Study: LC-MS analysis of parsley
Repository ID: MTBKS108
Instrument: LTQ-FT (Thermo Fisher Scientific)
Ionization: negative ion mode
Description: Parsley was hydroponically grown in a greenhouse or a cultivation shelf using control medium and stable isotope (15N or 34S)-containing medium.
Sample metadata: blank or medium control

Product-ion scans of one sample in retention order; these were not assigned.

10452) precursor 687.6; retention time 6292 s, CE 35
strong (>30%): 641.7

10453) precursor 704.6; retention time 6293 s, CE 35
strong (>30%): 376.2 650.6 669.7 670.5 687.8
medium (5-30%): 571.7 604.9 643.9 646.1 646.7 647.8 648.6 660.5 686.0

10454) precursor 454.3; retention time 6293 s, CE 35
strong (>30%): 408.3
medium (5-30%): 407.3
weak (<5%): 435.4 436.2

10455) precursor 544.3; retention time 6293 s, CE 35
strong (>30%): 334.2 470.6 473.7 481.8 498.6 499.5 500.6 502.6 507.2 525.6 526.5
medium (5-30%): 243.5 433.9 474.7

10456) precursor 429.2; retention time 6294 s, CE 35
strong (>30%): 411.3 414.4
medium (5-30%): 143.9 159.0 161.0 176.0 177.0 339.3 341.3 393.3 396.2
weak (<5%): 161.9 391.2 413.7

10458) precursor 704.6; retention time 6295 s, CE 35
strong (>30%): 669.4 686.6 687.6 688.7 689.6
medium (5-30%): 448.5 450.4 590.1 629.7 633.8 643.9 649.4 661.6 704.5

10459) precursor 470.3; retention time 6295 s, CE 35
strong (>30%): 426.3
medium (5-30%): 425.7 451.4 452.3
weak (<5%): 402.3 434.4 453.2

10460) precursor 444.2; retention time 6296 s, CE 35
strong (>30%): 387.4 389.4 399.5 407.3 408.4 425.3 426.4
medium (5-30%): 145.7 261.1 381.3 385.4 401.5 412.9 416.7

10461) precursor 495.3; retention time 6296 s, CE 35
strong (>30%): 432.0 433.6 438.4 450.0 452.5 477.4 478.5 481.5
medium (5-30%): 432.6 435.6 451.6 453.4 459.9 479.4

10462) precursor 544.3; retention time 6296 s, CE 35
strong (>30%): 490.6 498.2 499.3 508.3 526.5
medium (5-30%): 302.3 390.4 417.3 432.5 459.4 500.1 503.6 507.6 525.5

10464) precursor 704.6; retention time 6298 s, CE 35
strong (>30%): 649.6 651.6 686.6 687.6 688.7
medium (5-30%): 265.4 434.7 449.3 642.7 643.9 659.6 660.8 669.2 705.0

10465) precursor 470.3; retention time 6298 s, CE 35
strong (>30%): 426.2
medium (5-30%): 451.5 452.5 455.4
weak (<5%): 395.4

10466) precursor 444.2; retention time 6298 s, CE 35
strong (>30%): 182.8 338.1 387.3 389.5 399.5 408.3 415.5 425.4
medium (5-30%): 248.1 280.7 353.3 407.3 427.3 429.1

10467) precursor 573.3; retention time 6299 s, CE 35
strong (>30%): 519.5 521.6
medium (5-30%): 520.5
weak (<5%): 539.1 557.2

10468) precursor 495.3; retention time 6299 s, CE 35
strong (>30%): 432.0 437.3
medium (5-30%): 313.1 342.3 433.4 452.6 458.4 460.2 468.5 477.6 478.6 479.5 480.6 481.5

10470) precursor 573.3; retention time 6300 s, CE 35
strong (>30%): 519.5

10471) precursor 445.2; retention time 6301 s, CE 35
strong (>30%): 381.1
medium (5-30%): 337.5 355.4 388.4 401.0 409.4 413.5 427.0 427.7
weak (<5%): 389.3 407.4

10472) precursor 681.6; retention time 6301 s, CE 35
strong (>30%): 593.8 627.4 635.3 663.5
medium (5-30%): 353.4 497.7 537.6 610.0 625.4 637.4 643.6 645.3 646.2 664.2

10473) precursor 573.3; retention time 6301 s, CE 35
strong (>30%): 519.4 521.5
medium (5-30%): 520.4 531.5
weak (<5%): 539.2

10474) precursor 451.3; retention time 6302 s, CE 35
strong (>30%): 405.4
medium (5-30%): 407.6 413.4 415.2 433.3
weak (<5%): 389.5

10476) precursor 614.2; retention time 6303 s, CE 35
strong (>30%): 517.9 540.0 546.2 560.9 569.4 586.2
medium (5-30%): 570.4

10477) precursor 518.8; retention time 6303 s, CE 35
strong (>30%): 475.7 511.1
medium (5-30%): 455.2 472.4

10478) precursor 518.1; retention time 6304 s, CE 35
strong (>30%): 265.1 419.4 455.0 474.3
medium (5-30%): 276.9

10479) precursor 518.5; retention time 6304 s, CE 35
strong (>30%): 503.5
medium (5-30%): 429.0 474.4

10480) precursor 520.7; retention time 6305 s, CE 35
strong (>30%): 474.6 502.5 504.6
medium (5-30%): 394.2 431.5 459.5 473.3 475.4 477.4 500.8

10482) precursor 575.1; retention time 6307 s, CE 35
strong (>30%): 531.2
medium (5-30%): 501.1 530.5
weak (<5%): 457.2 519.2

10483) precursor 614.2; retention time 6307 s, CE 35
strong (>30%): 498.0 523.6 524.6 570.9 590.5 596.0
medium (5-30%): 439.6 468.1 499.3 526.7 527.4 529.6 579.4 588.1

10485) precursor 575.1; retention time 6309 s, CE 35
strong (>30%): 531.1
medium (5-30%): 501.2
weak (<5%): 457.4 519.3

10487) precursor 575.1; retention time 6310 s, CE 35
strong (>30%): 531.2 532.2
medium (5-30%): 501.2 502.2
weak (<5%): 487.1 519.1

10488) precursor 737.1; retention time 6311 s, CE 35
strong (>30%): 591.1
medium (5-30%): 647.2
weak (<5%): 662.7 663.7
